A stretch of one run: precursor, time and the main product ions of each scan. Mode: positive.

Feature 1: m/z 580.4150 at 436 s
89.0539 / 49; 131.0673 / 12; 133.0824 / 100; 144.0720 / 15; 161.1155 / 16; 177.1104 / 83; 178.1141 / 12; 221.1379 / 22; 227.2354 / 14; 237.1154 / 13
241.2182 / 36; 265.1684 / 15; 271.2609 / 28; 283.1728 / 20; 301.1362 / 86; 302.1401 / 26; 327.1938 / 18; 333.1859 / 15; 337.0984 / 18; 377.2120 / 18
391.2005 / 11; 577.3469 / 13

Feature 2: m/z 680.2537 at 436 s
243.0985 / 2; 291.2320 / 2; 337.1025 / 35; 338.1061 / 6; 365.1337 / 100; 366.1376 / 20; 367.1392 / 3

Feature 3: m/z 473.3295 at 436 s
89.0548 / 26; 124.0757 / 16; 133.0832 / 100; 133.1088 / 14; 135.0891 / 16; 149.0565 / 13; 175.0941 / 16; 177.1088 / 68; 188.0975 / 20; 221.1329 / 32
233.0783 / 15; 239.1463 / 17; 283.1704 / 25; 289.1644 / 17; 301.2172 / 22; 331.1694 / 22; 333.1882 / 32; 371.2321 / 15; 375.1970 / 17; 376.1978 / 15
377.2058 / 23; 433.1914 / 22

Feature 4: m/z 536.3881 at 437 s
89.0554 / 23; 131.0654 / 14; 133.0821 / 100; 134.0858 / 10; 155.0977 / 10; 166.0889 / 10; 175.0915 / 20; 177.1088 / 98; 178.1117 / 10; 188.1011 / 10
221.1358 / 22; 222.1398 / 10; 239.1430 / 9; 241.2145 / 14; 261.1070 / 30; 283.1721 / 19; 289.1577 / 8; 309.1887 / 13; 315.2928 / 11; 333.1870 / 12
338.2079 / 11; 355.2143 / 9

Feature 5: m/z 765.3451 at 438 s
365.1339 / 100; 366.1367 / 21; 367.1368 / 4; 368.1436 / 3; 423.1961 / 43; 424.1984 / 11

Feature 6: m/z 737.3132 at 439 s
261.1104 / 12; 337.1008 / 70; 337.1993 / 3; 338.1037 / 19; 355.2112 / 2; 365.1360 / 5; 367.1328 / 2; 379.1487 / 2; 381.1305 / 8; 382.1314 / 3
423.1969 / 100; 424.2015 / 16; 425.2037 / 5; 735.4497 / 5

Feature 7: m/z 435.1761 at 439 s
91.0488 / 4; 93.0649 / 4; 105.0296 / 10; 135.0717 / 4; 137.0732 / 4; 139.0699 / 3; 158.1003 / 4; 164.1479 / 5; 239.1450 / 3; 258.2825 / 5
279.2075 / 4; 296.2223 / 4; 307.2173 / 4; 337.1779 / 4; 339.2791 / 4; 365.1303 / 7; 379.2054 / 4; 407.2192 / 4; 416.1916 / 5; 417.2390 / 4
433.1911 / 4; 435.1741 / 100

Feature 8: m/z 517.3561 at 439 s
89.0569 / 27; 127.1446 / 7; 131.0670 / 10; 133.0826 / 100; 144.0713 / 18; 175.0933 / 14; 177.1092 / 80; 178.1100 / 21; 188.0999 / 11; 210.1132 / 9
221.1345 / 19; 275.1485 / 7; 283.1711 / 15; 309.1848 / 9; 315.2850 / 7; 333.1457 / 7; 333.1942 / 12; 377.2187 / 11; 378.2197 / 7; 481.2570 / 9
515.1675 / 25; 515.3694 / 31

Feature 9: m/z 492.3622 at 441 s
89.0545 / 27; 117.0896 / 11; 133.0813 / 100; 134.0851 / 11; 155.0950 / 9; 166.0897 / 7; 177.1081 / 76; 178.1141 / 9; 195.1203 / 7; 210.1133 / 8
221.1347 / 26; 227.2316 / 10; 239.1477 / 7; 241.2139 / 9; 265.1619 / 11; 283.1690 / 10; 289.1566 / 8; 333.1874 / 12; 371.2222 / 9; 377.2079 / 10
481.2596 / 8; 489.3129 / 6

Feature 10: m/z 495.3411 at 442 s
89.0561 / 21; 117.0871 / 6; 133.0815 / 100; 144.0717 / 13; 155.0974 / 11; 166.0865 / 19; 177.1084 / 61; 178.1157 / 8; 183.2057 / 8; 184.2102 / 7
210.1218 / 7; 221.1358 / 23; 239.1460 / 10; 241.2129 / 40; 283.1761 / 15; 289.1600 / 16; 333.1852 / 21; 334.1866 / 8; 375.2012 / 9; 377.2151 / 9
481.2555 / 9; 493.3311 / 9

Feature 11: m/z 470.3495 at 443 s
87.0399 / 5; 89.0553 / 15; 90.0584 / 7; 117.0870 / 8; 133.0817 / 100; 155.0975 / 4; 175.0930 / 4; 177.1071 / 49; 178.1126 / 6; 183.2053 / 4
195.1172 / 4; 199.1223 / 4; 221.1343 / 13; 233.0791 / 5; 239.1435 / 7; 265.1628 / 9; 283.1707 / 15; 289.1555 / 5; 309.1861 / 7; 327.2017 / 5
333.1933 / 5; 437.3224 / 4

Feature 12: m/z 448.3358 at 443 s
89.0552 / 42; 102.0653 / 15; 133.0821 / 100; 134.0862 / 13; 144.0718 / 12; 166.0883 / 12; 175.0981 / 15; 177.1093 / 80; 178.1139 / 11; 195.1234 / 12
221.1349 / 28; 265.1638 / 12; 283.1746 / 32; 289.1583 / 14; 327.2005 / 15; 331.1715 / 10; 333.1907 / 12; 371.2328 / 10; 375.1967 / 13; 377.2071 / 10
437.2342 / 19; 445.3387 / 10

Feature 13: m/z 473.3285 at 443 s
89.0556 / 50; 133.0820 / 100; 144.0715 / 9; 166.0886 / 15; 177.1078 / 84; 183.2061 / 15; 195.1190 / 14; 221.1369 / 25; 283.1735 / 14; 287.1454 / 9
289.1588 / 19; 309.1841 / 11; 333.1870 / 27; 334.1870 / 9; 377.2165 / 9; 415.2493 / 19; 419.2176 / 11; 437.2262 / 12; 471.1335 / 19; 471.3043 / 15
471.3432 / 10

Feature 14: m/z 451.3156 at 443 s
87.0393 / 8; 89.0567 / 32; 107.0662 / 8; 117.0857 / 10; 133.0821 / 100; 144.0727 / 11; 155.0930 / 7; 166.0888 / 10; 177.1086 / 61; 219.1215 / 10
221.1350 / 15; 241.2144 / 46; 242.2278 / 7; 271.2708 / 8; 283.1727 / 23; 289.1618 / 17; 333.1864 / 21; 375.1909 / 7; 377.2169 / 10; 415.1851 / 7
419.2171 / 10; 437.2335 / 15

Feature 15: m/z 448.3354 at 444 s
80.0496 / 5; 87.0400 / 9; 89.0554 / 25; 124.0810 / 6; 127.1455 / 6; 133.0812 / 100; 134.0860 / 10; 164.0925 / 5; 173.1258 / 10; 177.1084 / 39
195.1218 / 7; 217.1185 / 5; 221.1331 / 21; 239.1459 / 8; 265.1617 / 7; 283.1758 / 10; 303.1819 / 10; 309.1905 / 7; 323.2545 / 7; 333.1875 / 9
377.2094 / 9; 419.2247 / 6

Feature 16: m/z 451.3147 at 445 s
89.0537 / 38; 113.1261 / 10; 117.0885 / 9; 133.0820 / 100; 144.0746 / 21; 155.0940 / 14; 175.0930 / 8; 177.1092 / 77; 221.1351 / 25; 222.1374 / 13
239.1499 / 10; 241.2151 / 20; 242.2167 / 9; 283.1752 / 14; 289.1569 / 22; 331.1747 / 14; 333.1826 / 37; 375.1991 / 10; 419.2198 / 8; 437.2331 / 20
438.2268 / 8; 449.2855 / 8

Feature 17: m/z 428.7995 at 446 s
85.0244 / 22; 89.0569 / 48; 99.0733 / 14; 133.0822 / 100; 139.1063 / 21; 141.1589 / 17; 149.0551 / 20; 149.1275 / 18; 175.0956 / 23; 177.1089 / 51
178.1103 / 18; 195.1128 / 14; 283.1660 / 34; 289.1537 / 32; 324.3248 / 26; 329.1798 / 18; 333.1878 / 26; 334.1944 / 21; 375.1929 / 15; 406.2603 / 20
419.2161 / 30; 426.3550 / 89

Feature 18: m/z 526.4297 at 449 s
85.0974 / 7; 89.0556 / 54; 104.1017 / 6; 111.1108 / 5; 117.0898 / 8; 127.1428 / 5; 133.0820 / 100; 134.0864 / 10; 177.1078 / 47; 184.0706 / 34
185.0716 / 4; 221.1388 / 10; 233.0749 / 4; 239.1417 / 8; 271.2614 / 5; 283.1698 / 10; 315.2849 / 6; 327.1983 / 37; 328.2003 / 10; 509.4032 / 18
510.4122 / 7; 524.3770 / 5

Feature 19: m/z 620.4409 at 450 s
319.2218 / 75; 320.2255 / 14; 321.2302 / 2; 323.2530 / 84; 324.2572 / 8; 341.2510 / 4; 342.2548 / 2; 355.2303 / 4; 359.2605 / 14; 360.2663 / 2
620.4402 / 100

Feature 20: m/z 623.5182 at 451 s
319.2218 / 14; 320.2249 / 10; 321.2300 / 2; 323.2529 / 100; 324.2562 / 18; 325.2347 / 3; 325.2531 / 2; 341.2512 / 4; 359.2616 / 9; 360.2658 / 3
361.2619 / 2; 620.4409 / 12; 621.4442 / 6

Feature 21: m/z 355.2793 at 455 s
107.0997 / 2; 119.0795 / 4; 121.0455 / 4; 123.1142 / 5; 131.0796 / 3; 153.0573 / 3; 163.0670 / 3; 174.0998 / 3; 179.1078 / 3; 191.0304 / 3
197.0123 / 3; 209.1350 / 3; 217.0883 / 5; 255.1348 / 3; 319.2104 / 3; 321.2147 / 4; 322.2274 / 3; 335.1825 / 5; 337.2254 / 5; 339.2152 / 7
353.2648 / 6; 355.2793 / 100

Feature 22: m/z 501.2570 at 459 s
123.0755 / 3; 158.9841 / 5; 215.0418 / 32; 216.0408 / 4; 233.0484 / 3; 289.0799 / 5; 297.0467 / 4; 319.1365 / 5; 327.1290 / 8; 343.1225 / 11
345.1452 / 4; 371.1199 / 22; 372.1189 / 3; 389.1309 / 10; 399.1897 / 13; 401.2022 / 12; 427.1813 / 15; 445.1910 / 35; 446.1938 / 8; 485.3441 / 4
499.3594 / 4; 501.2573 / 100

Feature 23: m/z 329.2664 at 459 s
77.0320 / 10; 81.0565 / 4; 91.0480 / 7; 93.0650 / 5; 95.0805 / 9; 97.0588 / 6; 105.0285 / 53; 107.0811 / 5; 111.1118 / 5; 119.0819 / 5
121.1019 / 4; 135.1179 / 5; 149.0555 / 100; 162.9880 / 5; 163.1088 / 4; 197.0334 / 4; 199.0425 / 4; 203.0879 / 5; 216.0209 / 4; 240.2693 / 12
263.1127 / 4; 299.1076 / 5

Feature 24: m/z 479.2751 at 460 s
85.0957 / 4; 89.0552 / 31; 133.0810 / 58; 136.9955 / 33; 147.0177 / 9; 155.0046 / 5; 172.9964 / 4; 177.1088 / 24; 183.2059 / 3; 191.0070 / 24
195.1191 / 9; 200.9928 / 9; 219.0020 / 100; 220.0051 / 6; 227.2346 / 3; 237.0156 / 5; 239.1471 / 9; 271.2582 / 4; 275.0674 / 3; 283.1715 / 31
293.0721 / 6; 465.3829 / 6

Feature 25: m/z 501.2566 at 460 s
215.0400 / 35; 216.0503 / 5; 233.0466 / 5; 269.0526 / 6; 287.0639 / 5; 319.1319 / 6; 327.1260 / 5; 343.1288 / 5; 345.1403 / 13; 371.1233 / 20
372.1307 / 5; 389.1302 / 6; 399.1867 / 11; 400.1909 / 5; 401.2016 / 12; 427.1831 / 10; 445.1952 / 24; 446.1922 / 8; 485.3483 / 5; 486.3500 / 4
499.3580 / 5; 501.2568 / 100

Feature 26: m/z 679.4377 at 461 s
133.0650 / 2; 184.0678 / 6; 337.1026 / 54; 338.1071 / 10; 365.1332 / 100; 365.1979 / 2; 366.1342 / 14; 367.1388 / 3; 538.5176 / 2; 676.4204 / 2
677.4732 / 19; 679.4407 / 79

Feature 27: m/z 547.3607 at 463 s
95.0828 / 4; 129.0880 / 4; 186.1221 / 4; 195.1338 / 5; 197.1352 / 4; 220.1008 / 4; 228.9769 / 5; 230.1073 / 4; 249.1356 / 4; 257.2236 / 4
282.1478 / 4; 284.2000 / 4; 301.0558 / 4; 318.2014 / 5; 363.1635 / 4; 438.1978 / 4; 478.3527 / 4; 487.3711 / 4; 489.3680 / 5; 529.3912 / 7
545.3651 / 100; 547.3633 / 67

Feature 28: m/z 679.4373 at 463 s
133.0836 / 7; 184.0705 / 50; 211.1404 / 6; 227.1267 / 9; 234.8150 / 6; 249.1100 / 6; 261.1368 / 6; 315.1024 / 6; 323.2485 / 7; 325.1996 / 19
326.1963 / 7; 337.1027 / 17; 365.1302 / 26; 366.1349 / 7; 378.2324 / 6; 445.2329 / 31; 512.3477 / 6; 538.5259 / 6; 635.4034 / 7; 677.4504 / 78
677.4743 / 70; 679.4364 / 100

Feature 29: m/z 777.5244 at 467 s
355.2794 / 85; 356.2834 / 16; 357.2866 / 3; 389.1660 / 4; 445.2299 / 100; 446.2335 / 22; 447.2365 / 4

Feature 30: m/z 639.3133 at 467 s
269.1292 / 2; 325.1958 / 100; 326.1992 / 14; 327.2025 / 3; 337.1029 / 68; 338.1040 / 13

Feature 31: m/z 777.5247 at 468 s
355.2800 / 97; 356.2843 / 14; 357.2870 / 2; 389.1682 / 4; 424.2538 / 2; 445.2306 / 100; 446.2344 / 21; 447.2388 / 3

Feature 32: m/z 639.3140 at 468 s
133.0807 / 2; 325.1965 / 100; 325.2422 / 2; 326.2008 / 18; 327.2085 / 2; 337.1031 / 82; 338.1073 / 18

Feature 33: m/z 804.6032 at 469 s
89.0560 / 35; 117.0890 / 14; 133.0821 / 79; 177.1074 / 89; 178.1107 / 24; 184.0692 / 63; 197.2212 / 18; 221.1317 / 31; 241.2547 / 14; 277.2144 / 14
285.2737 / 23; 325.1929 / 21; 329.3009 / 45; 355.2766 / 30; 445.2271 / 15; 461.2334 / 20; 461.3953 / 16; 503.2416 / 26; 591.3571 / 15; 592.3572 / 28
787.5728 / 40; 804.5995 / 100

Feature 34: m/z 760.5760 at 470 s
133.0829 / 7; 177.1087 / 7; 184.0702 / 48; 185.0722 / 4; 221.1347 / 3; 265.1621 / 3; 389.1651 / 4; 405.1899 / 2; 445.2307 / 100; 446.2330 / 20
461.2260 / 2; 743.5458 / 3; 760.5807 / 9

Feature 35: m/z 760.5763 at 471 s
87.0395 / 4; 127.1448 / 3; 133.0824 / 17; 177.1106 / 14; 184.0698 / 100; 185.0725 / 9; 197.2218 / 3; 221.1363 / 5; 285.2728 / 3; 321.2317 / 4
329.3030 / 4; 335.1726 / 4; 389.1679 / 6; 404.2465 / 3; 445.2294 / 69; 446.2317 / 24; 447.2358 / 6; 463.2920 / 3; 465.2528 / 3; 743.5425 / 9
758.5665 / 12; 760.5765 / 19

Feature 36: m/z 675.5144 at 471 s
133.0817 / 2; 177.1082 / 3; 321.2372 / 100; 322.2404 / 17; 323.2437 / 2; 325.1949 / 3; 337.1024 / 2; 365.1339 / 7; 377.2638 / 55; 378.2688 / 13
379.2709 / 2

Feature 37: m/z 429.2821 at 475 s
81.0201 / 4; 91.0495 / 5; 124.0793 / 5; 127.0368 / 5; 133.0560 / 7; 133.0970 / 5; 151.0712 / 20; 163.1430 / 4; 168.0729 / 4; 171.1128 / 7
175.1100 / 6; 179.0673 / 100; 180.0686 / 13; 197.0798 / 7; 205.1563 / 4; 207.0629 / 16; 208.0691 / 4; 225.0730 / 15; 253.1973 / 4; 311.2984 / 8
312.2883 / 4; 346.7386 / 4

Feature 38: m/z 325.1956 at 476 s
95.0803 / 3; 97.0948 / 3; 163.1077 / 2; 165.1627 / 3; 184.2010 / 9; 186.2169 / 100; 187.0282 / 3; 187.2204 / 15; 191.0570 / 4; 210.1358 / 3
264.0854 / 4; 283.0683 / 3

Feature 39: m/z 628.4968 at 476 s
89.0507 / 12; 105.0307 / 11; 127.1430 / 17; 133.0803 / 77; 149.0550 / 31; 163.0714 / 18; 175.0921 / 14; 177.1076 / 61; 221.1350 / 14; 261.1082 / 46
262.1173 / 13; 285.2757 / 11; 311.2512 / 28; 312.2512 / 17; 325.1971 / 67; 337.1020 / 100; 338.1044 / 37; 409.1252 / 42; 415.2508 / 20; 507.1985 / 14
611.4658 / 15; 612.4822 / 13

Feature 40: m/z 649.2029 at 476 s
105.0285 / 4; 149.0560 / 16; 337.1021 / 100; 338.1051 / 14; 355.2809 / 3; 365.1313 / 6; 527.1614 / 4; 647.4160 / 3; 647.4484 / 3; 649.2025 / 75

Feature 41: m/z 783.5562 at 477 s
184.0700 / 50; 337.0991 / 3; 338.2060 / 2; 355.2273 / 2; 355.2791 / 100; 356.2835 / 16; 365.1389 / 3; 393.2214 / 2; 427.2778 / 10; 428.2727 / 2
445.2252 / 2; 451.2632 / 24; 452.2723 / 7; 453.2683 / 3; 497.2681 / 11; 498.2774 / 4; 597.4829 / 2; 781.5085 / 2

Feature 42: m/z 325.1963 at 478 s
95.0819 / 5; 127.9751 / 5; 131.0838 / 5; 161.0578 / 4; 184.2019 / 12; 185.2110 / 5; 186.2179 / 100; 187.2204 / 11; 249.0735 / 4; 252.1627 / 5
269.1258 / 5; 302.0603 / 4; 305.2156 / 6; 319.1919 / 3

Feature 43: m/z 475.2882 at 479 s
83.0112 / 4; 107.1052 / 3; 113.0174 / 11; 115.0349 / 4; 123.0015 / 37; 141.0144 / 100; 142.0191 / 9; 150.9989 / 5; 159.0263 / 36; 169.0094 / 64
170.0139 / 5; 187.0200 / 64; 187.0575 / 4; 188.0293 / 4; 197.0074 / 12; 215.0163 / 6; 215.0932 / 3; 233.0218 / 4; 251.0418 / 4; 307.0968 / 4
308.1072 / 4; 475.2891 / 3

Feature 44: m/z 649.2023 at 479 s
149.0571 / 8; 163.0735 / 3; 337.1023 / 100; 338.1048 / 16; 365.1323 / 10; 647.4111 / 3; 649.2014 / 25

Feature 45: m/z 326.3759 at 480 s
95.0774 / 3; 101.0063 / 2; 105.0670 / 3; 107.0803 / 5; 121.0580 / 2; 137.0910 / 3; 150.0604 / 3; 157.1003 / 2; 158.9919 / 3; 161.0205 / 3
171.1171 / 3; 184.2069 / 2; 185.2082 / 7; 186.2176 / 59; 187.2237 / 3; 188.2241 / 3; 207.0458 / 3; 211.0283 / 2; 219.0877 / 3; 307.1787 / 3
323.1656 / 2; 326.3744 / 100

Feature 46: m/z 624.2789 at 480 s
105.0292 / 13; 119.0848 / 2; 133.0845 / 8; 139.0719 / 2; 149.0540 / 7; 163.0721 / 100; 164.0758 / 16; 213.0538 / 3; 221.1211 / 2; 311.2522 / 23
312.2573 / 4; 325.2000 / 9; 326.2034 / 4; 337.1023 / 95; 338.1057 / 21; 339.0999 / 3; 393.3440 / 3; 411.3567 / 6; 429.3594 / 4; 429.3898 / 2
622.0399 / 5; 622.3980 / 3

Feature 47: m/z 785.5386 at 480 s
133.0820 / 2; 184.0700 / 100; 185.0753 / 7; 215.1824 / 2; 227.1232 / 2; 245.1411 / 3; 275.2014 / 3; 311.2518 / 2; 355.2798 / 6; 365.1255 / 3
376.2427 / 2; 395.3691 / 3; 475.2915 / 2; 497.2697 / 36; 498.2723 / 10; 523.2609 / 2; 589.2947 / 2; 781.5142 / 2; 783.5179 / 3

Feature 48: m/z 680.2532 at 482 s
243.0925 / 2; 337.1021 / 42; 338.1075 / 9; 355.2778 / 3; 365.1332 / 100; 366.1359 / 19; 367.1406 / 4; 677.4803 / 6; 678.4807 / 3

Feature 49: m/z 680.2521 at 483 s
337.1008 / 56; 338.1053 / 9; 365.1340 / 100; 366.1360 / 24; 367.1391 / 3; 677.4769 / 14; 678.4769 / 7

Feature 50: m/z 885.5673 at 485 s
141.1615 / 6; 187.1289 / 8; 195.1019 / 5; 229.1328 / 6; 283.0197 / 5; 311.2595 / 6; 325.1979 / 9; 337.1106 / 8; 377.9385 / 7; 399.6617 / 6
411.2493 / 6; 523.6019 / 5; 559.2795 / 9; 583.2996 / 8; 610.3642 / 6; 618.3750 / 5; 864.5900 / 6; 865.5898 / 6; 866.5915 / 8; 883.4233 / 8
883.5318 / 6; 885.5691 / 100

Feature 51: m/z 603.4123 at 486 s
125.0933 / 16; 163.0691 / 9; 169.0270 / 10; 261.1075 / 34; 287.1657 / 15; 311.2566 / 38; 311.3555 / 9; 312.2637 / 11; 323.1943 / 39; 337.1031 / 33
345.1233 / 9; 365.1312 / 100; 366.1369 / 46; 397.2451 / 13; 408.2225 / 13; 423.3653 / 19; 507.2666 / 9; 568.3306 / 11; 594.8891 / 9; 597.3663 / 19
600.4412 / 11; 601.4061 / 65

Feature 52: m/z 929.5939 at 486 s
127.1058 / 4; 133.0843 / 6; 291.1361 / 4; 333.1489 / 4; 337.1033 / 100; 337.2352 / 4; 338.1057 / 18; 365.1314 / 23; 396.3694 / 4; 423.2321 / 5
477.3156 / 4; 559.3427 / 6; 589.5242 / 4; 615.4355 / 4; 615.5294 / 32; 616.5261 / 18; 617.5364 / 5; 908.6326 / 9; 909.6179 / 5; 926.6285 / 4
927.6256 / 4; 929.5929 / 72

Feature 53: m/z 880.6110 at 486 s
133.0851 / 15; 149.0598 / 10; 177.1042 / 11; 185.1821 / 11; 227.1241 / 10; 229.2186 / 11; 311.2567 / 11; 337.1048 / 23; 355.2735 / 12; 407.1761 / 13
415.2525 / 20; 450.2464 / 12; 451.2559 / 14; 547.3181 / 10; 567.2955 / 11; 591.3549 / 11; 863.5819 / 100; 864.5858 / 68; 865.5980 / 33; 877.5649 / 10
878.6377 / 16; 880.6027 / 13

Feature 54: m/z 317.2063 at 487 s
77.0338 / 3; 89.0200 / 5; 105.0285 / 100; 106.0681 / 3; 107.0384 / 3; 121.0982 / 5; 149.0558 / 74; 150.0587 / 22; 164.0412 / 4; 179.0206 / 4
192.1868 / 4; 193.1173 / 5; 209.1337 / 5; 225.0972 / 3; 231.0820 / 4; 250.1879 / 3; 256.1116 / 4; 301.1939 / 3

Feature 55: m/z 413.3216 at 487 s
81.0628 / 3; 107.0829 / 3; 109.0567 / 3; 111.1133 / 5; 123.0471 / 3; 135.0755 / 3; 135.1131 / 11; 149.1288 / 6; 159.1130 / 5; 161.0908 / 4
173.1244 / 4; 175.1135 / 4; 177.1198 / 3; 177.1603 / 6; 195.1150 / 3; 201.1253 / 3; 232.1219 / 3; 277.2823 / 3; 397.2897 / 3; 411.3163 / 3
411.3608 / 5; 413.3223 / 100

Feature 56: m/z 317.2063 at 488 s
77.0349 / 7; 81.0233 / 3; 105.0287 / 100; 105.0508 / 7; 106.0303 / 9; 121.0582 / 3; 137.0529 / 4; 149.0561 / 85; 149.1353 / 5; 150.0591 / 10
151.0630 / 10; 152.0623 / 4; 171.0733 / 3; 175.1096 / 3; 180.0511 / 3; 211.1448 / 3; 219.2074 / 4; 243.0512 / 3; 261.1698 / 3; 278.1335 / 3

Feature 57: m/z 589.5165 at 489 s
121.0594 / 8; 121.0957 / 17; 209.1092 / 8; 247.2414 / 7; 289.2523 / 10; 295.1864 / 7; 303.1781 / 7; 333.2744 / 14; 337.1011 / 100; 337.1549 / 7
338.1057 / 16; 339.1055 / 7; 393.3464 / 12; 409.3421 / 28; 411.3662 / 7; 473.2842 / 7; 489.3354 / 9; 501.2817 / 7; 586.3578 / 16; 587.3522 / 8
587.4227 / 10; 589.5184 / 52

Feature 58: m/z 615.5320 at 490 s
83.0782 / 8; 165.1115 / 6; 196.0820 / 9; 196.1298 / 6; 202.1275 / 6; 245.1835 / 6; 248.2385 / 8; 285.0863 / 7; 305.2594 / 6; 318.2167 / 7
325.1921 / 11; 333.2729 / 27; 365.1343 / 35; 366.1358 / 11; 431.3352 / 8; 445.3025 / 6; 494.2653 / 6; 612.4178 / 12; 612.9058 / 16; 613.3135 / 11
613.4294 / 34; 615.5332 / 100

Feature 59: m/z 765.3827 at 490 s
311.2504 / 2; 337.1019 / 48; 338.1063 / 13; 365.1333 / 3; 437.2910 / 2; 449.2494 / 3; 451.2652 / 100; 452.2680 / 23; 453.2702 / 4; 763.5042 / 4

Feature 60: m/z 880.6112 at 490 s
141.1593 / 11; 184.0728 / 15; 185.1874 / 17; 229.2098 / 11; 257.0736 / 13; 273.2354 / 12; 317.2675 / 12; 327.2026 / 11; 337.0992 / 32; 417.2882 / 13
427.2810 / 12; 451.2649 / 86; 452.2758 / 26; 459.2724 / 12; 503.3075 / 11; 547.3313 / 10; 590.5222 / 11; 863.5876 / 100; 864.5875 / 32; 865.5989 / 14
866.5909 / 10; 878.5369 / 10

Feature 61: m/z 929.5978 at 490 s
169.0221 / 6; 269.1387 / 5; 337.1028 / 99; 338.1057 / 12; 365.1361 / 32; 366.1422 / 6; 451.2726 / 6; 477.3422 / 7; 499.3693 / 6; 567.5546 / 6
589.3523 / 5; 589.5156 / 11; 597.4357 / 5; 615.4599 / 5; 615.5306 / 82; 616.5400 / 33; 617.5419 / 6; 908.6058 / 14; 909.6203 / 8; 927.4521 / 22
927.5191 / 6; 929.5977 / 100

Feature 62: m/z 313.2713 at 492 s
77.0380 / 10; 79.0489 / 5; 81.0641 / 8; 83.0791 / 5; 89.0570 / 10; 91.0490 / 9; 93.0642 / 9; 95.0804 / 51; 95.1099 / 3; 105.0292 / 100
105.0746 / 4; 107.0790 / 11; 109.0975 / 24; 117.0921 / 4; 119.0775 / 4; 121.0912 / 8; 129.0800 / 4; 135.1101 / 8; 149.0562 / 62; 150.0604 / 11
212.0835 / 3; 239.2259 / 6

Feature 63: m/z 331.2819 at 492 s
79.0496 / 7; 80.0536 / 4; 81.0633 / 8; 89.0501 / 3; 91.0504 / 5; 93.0579 / 4; 95.0805 / 45; 97.0988 / 6; 105.0285 / 44; 106.0327 / 11
109.0973 / 21; 111.0778 / 5; 135.1128 / 3; 137.1264 / 6; 139.1343 / 3; 149.0561 / 100; 149.0957 / 8; 149.1308 / 4; 150.0610 / 7; 222.2362 / 3
257.2426 / 5; 313.2742 / 8

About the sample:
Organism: Homo sapiens
MS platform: maXis
Study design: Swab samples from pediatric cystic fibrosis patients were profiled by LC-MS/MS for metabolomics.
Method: maXis LC-MS/MS
Clinical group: pediatric cystic fibrosis
Data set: Pediatric CF samples
Keywords: Cystic fibrosis, pediatric
Accession: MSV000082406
